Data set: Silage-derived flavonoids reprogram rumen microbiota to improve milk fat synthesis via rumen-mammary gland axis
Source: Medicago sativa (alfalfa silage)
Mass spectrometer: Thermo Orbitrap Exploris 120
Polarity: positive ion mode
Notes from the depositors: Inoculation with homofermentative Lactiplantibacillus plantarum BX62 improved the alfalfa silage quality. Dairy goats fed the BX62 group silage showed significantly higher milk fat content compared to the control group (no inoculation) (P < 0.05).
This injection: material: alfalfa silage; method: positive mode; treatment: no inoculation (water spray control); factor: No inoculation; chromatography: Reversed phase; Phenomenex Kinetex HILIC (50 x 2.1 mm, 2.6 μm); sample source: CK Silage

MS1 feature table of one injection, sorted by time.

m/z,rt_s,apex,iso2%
244.2269,207,2.3e6,-
976.4194,207,2.0e6,-
287.2366,207,1.8e6,-
343.2228,207,1.5e6,-
376.1785,207,1.4e6,-
421.3312,207,1.3e6,-
293.1358,207,8.5e6,-
303.0498,207,5.9e6,-
249.1460,207,4.2e6,-
394.2444,207,3.4e6,-
787.1714,207,1.5e6,-
347.0760,207,1.2e6,-
423.1624,207,1.2e6,-
133.1010,208,7.2e6,-
137.0959,208,3.8e6,-
398.2690,208,2.9e6,-
327.1779,208,2.7e6,-
362.2324,208,2.5e6,-
267.1567,208,2.4e6,-
799.1712,208,2.2e6,-
288.1804,208,1.9e6,-
309.1097,208,1.5e6,-
327.2161,208,8.8e6,-
85.0759,208,5.8e6,-
305.2321,208,1.8e6,-
478.2654,208,1.6e6,-
328.2130,208,2.5e6,-
321.1674,208,1.4e6,-
354.2636,209,6.8e6,-
237.1483,209,5.0e6,-
345.2269,209,4.0e6,-
277.1409,209,1.9e6,-
361.0915,209,1.6e6,-
444.3320,209,3.3e6,-
343.2841,209,3.2e6,-
329.1018,209,2.8e6,-
448.2361,209,2.5e6,-
392.2284,209,2.3e6,-
414.2846,209,2.1e6,-
329.0655,209,1.7e6,-
293.1722,209,6.1e6,-
471.2199,209,5.9e6,-
466.2642,209,4.8e6,-
235.1690,209,3.5e6,-
267.1953,209,3.4e6,-
1105.5790,209,3.0e6,-
975.5147,209,1.3e6,-
973.5000,209,1.3e6,-
404.2290,209,1.2e6,-
444.2597,210,3.5e6,-
272.1854,210,3.0e6,-
265.1796,210,2.6e6,-
350.2899,210,2.4e6,-
408.2230,210,1.3e6,-
1113.5072,210,1.3e6,-
147.1166,210,1.2e6,-
479.2614,210,8.0e6,-
193.1221,210,7.5e6,-
246.1697,210,5.8e6,-
285.2059,210,4.6e6,-
175.1115,210,3.8e6,-
353.1571,210,3.1e6,70
245.0920,210,2.0e6,-
438.3211,210,1.7e6,-
165.1272,210,1.7e6,-
360.2378,211,3.9e6,-
311.1826,211,3.7e6,-
435.2277,211,3.0e6,-
430.2952,211,2.8e6,-
976.5151,211,1.2e6,-
315.0475,211,4.5e6,-
277.2005,211,3.1e6,-
482.3473,211,2.4e6,-
797.4303,211,2.3e6,-
500.4055,211,2.1e6,-
299.0916,211,2.0e6,-
683.1340,211,1.6e6,-
478.3166,211,1.4e6,-
316.0567,211,1.3e6,-
396.2169,211,8.4e6,-
819.4131,211,4.1e6,29
297.1304,211,3.6e6,-
287.2215,211,3.3e6,-
269.2109,211,2.9e6,-
241.1796,211,2.7e6,-
259.1899,211,2.2e6,-
300.1588,211,2.1e6,-
381.1674,211,1.7e6,-
471.3462,211,1.7e6,-
315.1580,211,1.6e6,-
522.3872,211,1.6e6,-
344.2214,211,1.5e6,-
233.1896,211,1.5e6,-
814.4587,211,1.2e6,-
959.5228,212,3.5e6,21
549.1363,212,2.2e6,-
981.5068,212,1.7e6,-
769.1604,212,1.3e6,-
543.2403,212,1.3e6,-
384.2381,212,3.1e6,-
82.5369,212,1.7e6,-
957.5386,212,1.4e6,-
368.2419,212,1.2e6,-
293.1358,213,9.2e6,-
363.3105,213,5.8e6,-
256.1904,213,2.5e6,-
274.2010,213,2.3e6,-
364.2340,213,2.3e6,-
408.2359,213,2.2e6,-
345.2996,213,2.2e6,-
235.1327,213,1.6e6,-
398.2536,213,1.4e6,-
376.2330,213,1.2e6,-
401.2662,213,1.2e6,-
315.0860,213,4.6e6,-
291.2678,213,4.1e6,-
339.1778,213,4.0e6,-
432.2413,213,3.8e6,-
309.2786,213,3.4e6,-
273.0755,213,3.1e6,-
458.2743,213,3.0e6,-
424.2694,213,1.9e6,-
260.2583,213,1.3e6,-
416.3846,213,1.2e6,-
396.2722,213,4.6e6,-
327.2893,213,3.1e6,-
683.1616,213,3.0e6,-
295.1668,214,5.3e6,-
356.2792,214,2.5e6,-
338.2683,214,1.9e6,-
298.1439,214,1.9e6,-
307.2629,214,8.8e6,-
239.2003,214,7.4e6,-
289.2525,214,4.0e6,-
143.1064,214,3.3e6,-
381.1882,214,2.0e6,-
274.2373,214,1.7e6,-
290.2116,214,1.5e6,-
205.1220,214,1.3e6,-
1061.5160,214,1.2e6,-
291.1202,215,8.7e6,-
325.2735,215,4.1e6,-
361.2946,215,3.8e6,-
249.1848,215,2.5e6,-
233.1169,215,1.9e6,-
462.2696,215,3.5e6,-
399.2506,215,2.9e6,-
456.3320,215,1.9e6,-
409.2194,215,1.9e6,-
629.2953,215,1.8e6,-
392.2793,215,1.7e6,-
422.2522,215,1.4e6,-
541.1885,215,1.3e6,-
307.0941,215,1.3e6,-
333.1331,215,2.9e6,-
286.0454,215,2.0e6,-
404.2290,215,2.0e6,-
341.2681,215,1.9e6,-
476.3378,215,1.9e6,-
397.2345,215,1.9e6,-
285.0758,215,1.8e6,-
647.2716,215,1.7e6,-
281.1354,215,1.4e6,-
269.1725,216,5.3e6,-
229.1796,216,3.0e6,-
363.1779,216,2.3e6,-
227.1639,216,1.5e6,-
302.1955,216,1.5e6,-
323.2578,216,4.9e6,-
413.2507,216,4.6e6,-
363.2059,216,2.7e6,-
805.4338,216,2.6e6,-
519.3069,216,2.3e6,-
103.0864,216,1.7e6,-
197.1169,216,1.5e6,-
247.1904,216,1.3e6,-
283.1518,216,1.2e6,-
474.3239,216,1.2e6,-
317.0654,217,8.7e6,-
538.2281,217,6.8e6,-
543.1834,217,6.4e6,-
342.2271,217,4.1e6,-
559.1574,217,1.3e6,-
297.1670,217,8.0e6,-
364.2145,217,5.8e6,-
83.0854,217,5.1e6,-
293.1723,217,2.5e6,-
915.4573,217,2.2e6,-
239.1640,217,2.0e6,-
179.1427,217,1.6e6,-
975.5161,217,1.2e6,-
392.2285,217,2.5e6,-
266.1384,217,1.9e6,-
257.1741,217,1.6e6,-
167.1427,217,1.5e6,-
235.2054,217,1.5e6,-
275.1860,217,1.4e6,-
297.1307,217,1.4e6,-
84.0772,217,1.3e6,-
237.1846,218,7.0e6,-
